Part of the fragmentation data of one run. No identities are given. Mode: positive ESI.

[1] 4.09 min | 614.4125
++++ (above 60% of base peak): [614.4211]
+++ (25-60%): [80.9485]
++ (5-25%): [71.9201 133.0861 221.1381 230.8286 365.8894 371.2244 461.4352 498.5757 521.4618 599.4333 600.3489 606.4745]
+ (below 5%): [71.9378 140.9305 193.0558 196.7782 216.9263 295.9566 387.6960 439.6831 468.9509 475.1868]

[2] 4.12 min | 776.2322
++++ (above 60% of base peak): [341.0145 355.0710 371.0973 429.0891]
+++ (25-60%): [73.0464 223.0684 266.9930 281.0428 356.0782 356.7868 445.1180]
++ (5-25%): [154.8344 170.9057 207.0367 221.0819 268.3318 268.8950 320.0965 326.9686 341.0825 342.0111 342.0533 391.8505 404.7426 430.0982 445.5175 447.4622 503.1140 553.4367 594.7395 750.0643]
+ (below 5%): [267.0534 371.2707 415.0360 429.2431 651.6610]

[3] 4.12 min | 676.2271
++++ (above 60% of base peak): [184.0724]
+++ (25-60%): [185.0766 267.0007]
++ (5-25%): [73.0490 86.0959 167.0555 184.1271 184.1671 355.0609 371.1138 427.4955 429.0863 594.8046 598.3112 672.5744]
+ (below 5%): [82.8917 110.0644 112.8954 230.1632 272.1751 332.7572 333.2393 369.7670 370.3965 371.2046 381.2772 385.8547 400.7427 425.0880 429.1683 440.9732 490.9100 503.9652 504.7387 573.6329 640.8701]

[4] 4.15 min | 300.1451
++++ (above 60% of base peak): [106.0625]
+++ (25-60%): [93.0583]
++ (5-25%): [106.0977 106.9574 153.0490 165.0504]

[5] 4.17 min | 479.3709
++++ (above 60% of base peak): [479.3672]
+++ (25-60%): [257.2127]
++ (5-25%): [48.0062 71.0866 113.0666 156.0125 166.1040 228.0940 361.7694 396.3168 399.7986 414.0049 437.6725 444.1267 446.9149]
+ (below 5%): [71.1014 84.9753 262.9581 278.7723 328.7560]

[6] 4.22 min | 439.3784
++++ (above 60% of base peak): [95.0883 109.1021 323.1262]
+++ (25-60%): [55.0585 149.1027]
++ (5-25%): [55.9052 60.0823 124.9947 130.9432 283.0370 311.2459 349.1708 349.2286 377.7624 386.1537 416.1235 426.9976]

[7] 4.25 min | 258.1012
++++ (above 60% of base peak): [106.0660]
+++ (25-60%): [55.0577]
++ (5-25%): [106.0966 157.0292 202.9164]
+ (below 5%): [54.0515 65.9057 77.8864 88.1014 92.0481 127.8819 197.1409 199.1461 202.9578 229.9017]

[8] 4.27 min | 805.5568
++++ (above 60% of base peak): [184.0723]
++ (5-25%): [185.0704 805.5510]
+ (below 5%): [69.0146 78.0276 140.0455 184.1608 185.1114 186.8129 197.1774 207.2191 218.9910 283.2210 313.8892 430.4581 435.7447 440.5277 470.7719 534.4030 548.5856 603.8175 609.1514 673.5773 687.3278 773.5845 779.1031 785.8676]

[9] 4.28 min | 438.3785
++++ (above 60% of base peak): [45.0355]
++ (5-25%): [84.0870 118.1303 198.1418 198.9073 387.1087]
+ (below 5%): [45.9623 125.0399 202.1796 273.3326 317.8706 352.8233]

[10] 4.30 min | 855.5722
++++ (above 60% of base peak): [184.0758 855.5672]
+++ (25-60%): [65.9287 568.3102]
++ (5-25%): [51.0497 67.0440 73.0125 133.0320 168.1455 178.8507 209.8639 244.1108 250.2244 259.2176 292.1696 359.8596 362.9390 364.4287 420.8025 420.8353 481.4218 528.3517 544.3187 552.0201 565.8847 604.9747 617.6285 637.9054 639.0377 647.1365 665.2933 679.6223 705.3780 730.6614 812.8304 847.8935]

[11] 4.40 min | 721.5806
++++ (above 60% of base peak): [184.0715]
+++ (25-60%): [539.5193]
++ (5-25%): [84.0280 125.0026 171.8604 569.3480 638.1384 721.5881]
+ (below 5%): [104.1024 124.8473 159.1455 241.9977 244.9374 265.0952 267.1288 278.1657 304.9979 306.8660 343.6903 390.9088 392.3468 549.2172 558.5719 578.7337 581.5287 640.5638 696.9070]

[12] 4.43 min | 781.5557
++++ (above 60% of base peak): [184.0756]
++ (5-25%): [124.9999 166.0559 184.1188 185.0765]
+ (below 5%): [59.0616 108.8974 127.8625 169.0542 184.2063 186.1190 188.0540 228.0772 244.8027 266.2898 322.0008 334.3098 379.0811 379.7300 394.3099 404.6850 408.4840 461.2974 465.5262 554.5236 599.9030 650.5171 666.1027]

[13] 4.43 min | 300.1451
++++ (above 60% of base peak): [93.0555 106.0637]
+++ (25-60%): [45.0345 90.9658]
++ (5-25%): [58.8893 71.0860 83.0466 87.0606 300.1438]
+ (below 5%): [45.0659 93.1259 116.9037 118.9576 208.0550 208.0815 208.1382 266.2940]

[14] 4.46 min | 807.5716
++++ (above 60% of base peak): [184.0723]
+++ (25-60%): [807.5759]
++ (5-25%): [185.0769]
+ (below 5%): [60.0815 98.9798 123.8823 125.0020 184.1973 185.1955]

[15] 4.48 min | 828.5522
++++ (above 60% of base peak): [828.5446]
+++ (25-60%): [146.9824 645.4902 769.4755]
++ (5-25%): [119.0865 147.1094 224.2062 646.4839 650.5081 665.9568]
+ (below 5%): [95.0885 129.1732 216.1018 272.7820 289.3243 362.1521 412.0787 437.1576 442.7116 485.4402 505.5779 518.1700 550.4841 558.9257 572.9040 575.8915 633.4448 641.9904 644.6272 645.5687 672.6789 710.2701 758.5184 769.5885 770.5079 810.9670]

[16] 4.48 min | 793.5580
++++ (above 60% of base peak): [184.0712]
+++ (25-60%): [60.0789]
++ (5-25%): [145.0382 185.0708 300.3605]
+ (below 5%): [50.9505 80.9886 107.8985 191.9892 232.9515 294.2890 298.3328 310.9174 329.3606 376.6826 399.8119 420.1522 423.8692 486.7953 518.1702 532.9283 611.3648 617.2873 630.0251 642.3251 644.3696 656.3345 656.9211 733.3092 746.8256 755.8314 761.8634 774.2607]

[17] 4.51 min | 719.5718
++++ (above 60% of base peak): [184.0746]
+++ (25-60%): [264.0627]
++ (5-25%): [546.2138]
+ (below 5%): [48.0132 106.0805 184.1689 264.1233 304.1251 313.3094 357.1632 367.0880 375.9786 405.4598 419.8346 504.4161 521.6149 595.2670 615.8039 638.1688 696.3022]

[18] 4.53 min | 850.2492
++++ (above 60% of base peak): [355.0696 429.0896]
+++ (25-60%): [223.0583 266.9912 281.0514 371.1026 445.1230]
++ (5-25%): [73.0460 297.0827 341.0289 356.0559 415.0282 429.4094 430.0988 446.1080 452.2463 459.7657 489.0531 490.6572 503.1212 519.1242]
+ (below 5%): [133.0186 222.1557 354.9398 371.1855 372.2963 373.7761 427.2577 429.1867 446.2466 449.0060 485.6929 501.5168 519.9754 573.9901 705.3565]

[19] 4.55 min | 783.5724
++++ (above 60% of base peak): [184.0729]
+++ (25-60%): [783.5710]
++ (5-25%): [185.0754]
+ (below 5%): [60.0826 86.0983 124.9999 184.1985]

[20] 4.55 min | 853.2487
++++ (above 60% of base peak): [341.0118 355.0702 356.0724 357.0701 371.1064]
+++ (25-60%): [358.0641 372.0960 373.1057 431.0905]
++ (5-25%): [114.9135 138.0811 147.0705 176.7971 221.0840 223.0604 269.0005 281.0427 283.0562 295.1075 299.7138 326.9673 343.0143 358.1130 359.4093 373.9958 415.0345 420.9135 430.0911 436.1379 445.1128 446.1357 505.1033 579.1062 669.4795 672.6934 676.9608]

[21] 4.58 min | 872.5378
++++ (above 60% of base peak): [804.5505]
++ (5-25%): [86.0963 621.4787 745.4820 805.5627]
+ (below 5%): [43.9397 44.9288 44.9442 56.9050 86.1216 146.9950 169.0932 205.9968 305.2504 306.1217 336.1711 393.3258 435.8731 465.2426 481.0566 559.3263 573.0541 592.2222 593.8472 613.5322 615.6323 628.7577 693.1018 746.5108 796.0518 804.9694 805.0912 805.2866 805.3384 806.0834 865.5901]

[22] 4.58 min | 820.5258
++++ (above 60% of base peak): [820.5284]
+++ (25-60%): [162.9557 761.4507]
++ (5-25%): [86.0940 520.3832]
+ (below 5%): [87.1007 92.9818 115.0362 148.8395 163.0295 166.1284 216.8624 231.0790 265.2684 303.3542 377.8069 385.2905 434.1706 538.6079 572.2713 599.4929 637.4629 657.3916 697.4665 717.8980 761.6055 761.7322 761.9696 762.4564 763.5559 775.8954 801.2788]

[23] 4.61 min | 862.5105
++++ (above 60% of base peak): [804.5441]
+++ (25-60%): [41.0379 550.8373 862.5136]
++ (5-25%): [134.0909 172.8715 222.0191 230.1558 241.7567 245.9482 263.9653 309.9734 335.8449 336.2664 340.0267 355.9716 373.9154 393.7823 411.6947 462.3840 469.9868 536.8239 545.8717 564.3848 599.5059 618.5309 621.4720 626.8001 658.9695 686.4269 745.4628 769.8881 818.1256 859.3333]
+ (below 5%): [42.9452 218.8007]

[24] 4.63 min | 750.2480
++++ (above 60% of base peak): [266.9953]
+++ (25-60%): [73.0476 281.0428 297.0812 355.0732 371.0889]
++ (5-25%): [100.0744 130.9206 207.0354 261.1468 267.9990 283.9456 293.2940 297.7255 326.9990 342.0211 355.4176 356.0565 395.4290 426.7180 429.0901 431.7697 457.5053 458.6609 469.3508 484.9253 500.4499 589.5098 595.0357 637.7025 714.4536 718.8530 733.8690]

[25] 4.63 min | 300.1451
++++ (above 60% of base peak): [106.0650]
+++ (25-60%): [93.0557 282.1375]
++ (5-25%): [58.0622 80.0429 106.0993 108.0797 137.0112 236.1054]
+ (below 5%): [76.9098 141.0601 153.1877 270.1132]

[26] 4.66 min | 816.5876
++++ (above 60% of base peak): [125.1256 184.0695 816.5786]
+++ (25-60%): [273.1471 678.2286]
++ (5-25%): [44.9481 55.9601 61.0375 81.0443 116.1162 117.0960 144.1331 149.8751 182.8677 184.2009 283.0374 283.0806 317.0611 346.2614 349.4323 368.3984 401.1451 421.2299 451.2118 455.3478 473.4414 477.7757 545.3742 620.3586 632.3767 634.8925 691.3233]

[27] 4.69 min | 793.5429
++++ (above 60% of base peak): [725.5474]
+++ (25-60%): [666.4918]
++ (5-25%): [86.0937 104.1105 146.9846 396.1935 479.9810 520.5136 542.4907 725.4439 726.5739 727.2414]
+ (below 5%): [124.0225 154.1703 159.8206 160.1689 195.8770 204.1465 230.7563 266.0925 407.4851 419.8459 461.9512 571.7778 571.8594 583.4558 625.5917 650.6785 666.6879 668.4986 672.0824 691.5499 726.9139 749.4641 784.3831]

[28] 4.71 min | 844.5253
++++ (above 60% of base peak): [844.5301]
+++ (25-60%): [785.4473]
++ (5-25%): [86.0967 162.9603 476.0765 497.3591 661.4598 726.5269]
+ (below 5%): [121.8367 140.9845 191.2419 208.1462 262.3066 269.1607 282.7861 336.2946 371.1602 394.8284 421.8297 457.0757 503.1958 512.0596 558.2343 602.9154 608.6836 660.5148 676.4160 702.0430 719.7468 785.7727 786.4567 786.5672 787.4740 788.2874 793.2355 799.3620]

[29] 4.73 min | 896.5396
++++ (above 60% of base peak): [828.5486]
++ (5-25%): [86.0962 645.4827 769.4721 829.5618]
+ (below 5%): [67.0557 132.1722 226.1439 381.0627 551.3229 705.2714 768.2192 828.7451 829.4318 831.0880 837.5034 842.4108]

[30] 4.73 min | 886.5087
++++ (above 60% of base peak): [828.5471]
+++ (25-60%): [886.5011]
++ (5-25%): [623.4941 645.4774 769.4538]
+ (below 5%): [146.9798 154.9632 194.9564 198.0858 319.8170 320.2573 320.3195 345.7154 485.9704 494.3651 561.9036 636.6593 645.5587 646.4579 710.6833 718.0986 721.9518 753.2018 769.6323 770.4610 802.3692 822.4294 825.1091 828.7619 829.3435 830.0603 831.4927 832.7850 834.2415 836.4957 878.5983]

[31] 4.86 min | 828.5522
++++ (above 60% of base peak): [769.4827 828.5447]
+++ (25-60%): [770.4880]
++ (5-25%): [184.0710 365.9906 450.7303 645.4737 646.5153 701.1910 769.3781]
+ (below 5%): [48.0457 78.0486 91.9598 251.7170 274.1888 282.1970 316.7664 353.3196 415.9500 497.4525 524.3864 549.9195 550.7119 556.5383 633.1288 703.9238 753.8588 770.5673 773.7813 776.0198 783.5095 795.7775 803.7697 809.8552 826.1669]

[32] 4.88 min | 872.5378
++++ (above 60% of base peak): [804.5471]
++ (5-25%): [89.0555 621.4746 745.4839 805.5462]
+ (below 5%): [86.0969 107.0783 180.9518 211.8751 237.9930 286.0642 298.0550 439.1579 574.9536 599.1404 599.4807 700.8936 745.6868 746.2657 746.4863 751.5781 804.7823 805.4474 806.7170 806.9133 807.4490 872.5494]

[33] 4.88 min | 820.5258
++++ (above 60% of base peak): [761.4447 820.5258]
+++ (25-60%): [162.9533]
++ (5-25%): [71.0701 86.0974 599.4983 637.4568 762.4373 772.1678]
+ (below 5%): [84.0356 117.9061 184.0746 191.9094 210.1146 283.2785 378.6961 382.4150 383.2751 395.8749 400.3398 420.7759 440.8156 464.8566 484.3518 608.2838 633.2028 651.5076 708.1580 741.7158 791.4557 802.3031 812.7667]

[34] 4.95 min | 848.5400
++++ (above 60% of base peak): [780.5536]
++ (5-25%): [597.4819 721.4830 781.5533]
+ (below 5%): [107.9761 136.8794 146.9778 147.0158 219.0330 315.7542 412.1136 412.1714 441.2258 575.5046 597.4265 598.4938 648.8191 664.4803 676.7516 704.4794 722.4755 722.5560 723.5135 742.0920 772.1677 780.7966 781.3375 782.0016 782.3879 782.6637 783.1593 784.0098 788.1785 789.4471 789.5055 803.8887]

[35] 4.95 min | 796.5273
++++ (above 60% of base peak): [796.5225]
+++ (25-60%): [737.4545]
++ (5-25%): [85.0960 86.0972 162.9571 613.4640 671.5011 738.4592 738.9457 753.4648 754.4886]
+ (below 5%): [71.0137 122.0705 132.9786 163.1617 222.8587 239.0517 331.4040 339.8142 386.0356 390.1902 432.6775 471.0821 485.5779 545.4699 562.3841 635.7758 649.5071 655.8634 665.3464 693.3412 713.9822 718.2368 721.4753 737.7151 741.8339]

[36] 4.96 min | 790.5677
++++ (above 60% of base peak): [184.0735]
++ (5-25%): [145.0984 649.5126 790.5720]
+ (below 5%): [79.0516 84.9791 86.0954 117.0960 125.0012 132.9727 199.1406 308.1062 339.2837 413.8063 442.2398 478.3379 485.8715 550.3279 575.5053 643.7022]

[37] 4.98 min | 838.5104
++++ (above 60% of base peak): [780.5457]
++ (5-25%): [146.9802 597.4706 721.4861 781.5481 838.5056]
+ (below 5%): [86.0973 296.8057 364.4249 378.4311 431.1492 479.3356 482.3952 576.4427 578.7069 596.8249 616.0033 694.3325 722.2923 722.4781 724.5071 757.2914 780.3414 780.8930 781.7291 782.0175 782.5350 782.7323 783.9465 784.5432 786.5485 794.1898]

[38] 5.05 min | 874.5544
++++ (above 60% of base peak): [806.5651]
++ (5-25%): [146.9845 623.4938 747.4980 807.5781 874.5476]
+ (below 5%): [72.0013 86.0956 147.0509 262.2220 321.8047 393.0315 418.7285 420.0097 431.0046 442.2598 487.4177 496.2059 502.3300 502.5465 580.2910 589.0171 623.5972 799.4589 806.8552 807.1494 807.7158 808.1552 808.5959 810.4265 812.3856 822.0367 837.0167]

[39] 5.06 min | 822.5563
++++ (above 60% of base peak): [184.0728]
+++ (25-60%): [763.4553]
++ (5-25%): [45.0332 86.0941 125.0015 162.9583 780.5607]
+ (below 5%): [74.9931 83.9620 86.1183 169.9528 184.2061 185.0842 224.2380 237.7452 267.0442 281.0103 390.1212 390.1518 546.4211 589.1302 592.9355 601.5060 605.0331 639.4648 643.9319 747.4836 755.2781 764.4619 764.6354 766.1034 780.8348]

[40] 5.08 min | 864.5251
++++ (above 60% of base peak): [806.5604]
+++ (25-60%): [747.4842 807.5670]
++ (5-25%): [388.9589 601.5014 601.5409 604.5533 623.5348 624.5024 641.6349 750.3722 864.5210]
+ (below 5%): [87.8751 89.9386 164.1110 246.9010 372.7440 376.7880 473.7791 510.1168 511.1357 551.6567 564.6570 625.8793 654.7803 680.3651 686.2885 708.9232 719.2378 748.4828 770.4608 790.8123 796.5547 805.5937 808.3485 853.9525]

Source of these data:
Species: Mus musculus
Preparation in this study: Plasma lipidomics by CSH column LC-QTOF (Agilent 6530B), positive mode, MS/MS of pooled samples.
Strain: NOD
Method: CSH lipidomics, positive mode, MS/MS, Agilent 6530B QTOF
Material: plasma
Health: diabetic
Data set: Metabolomics Workbench ST000075 - GNPS - Combined Metabolomics and Lipidomics of Type 1 Diabetes (QTOF)
MassIVE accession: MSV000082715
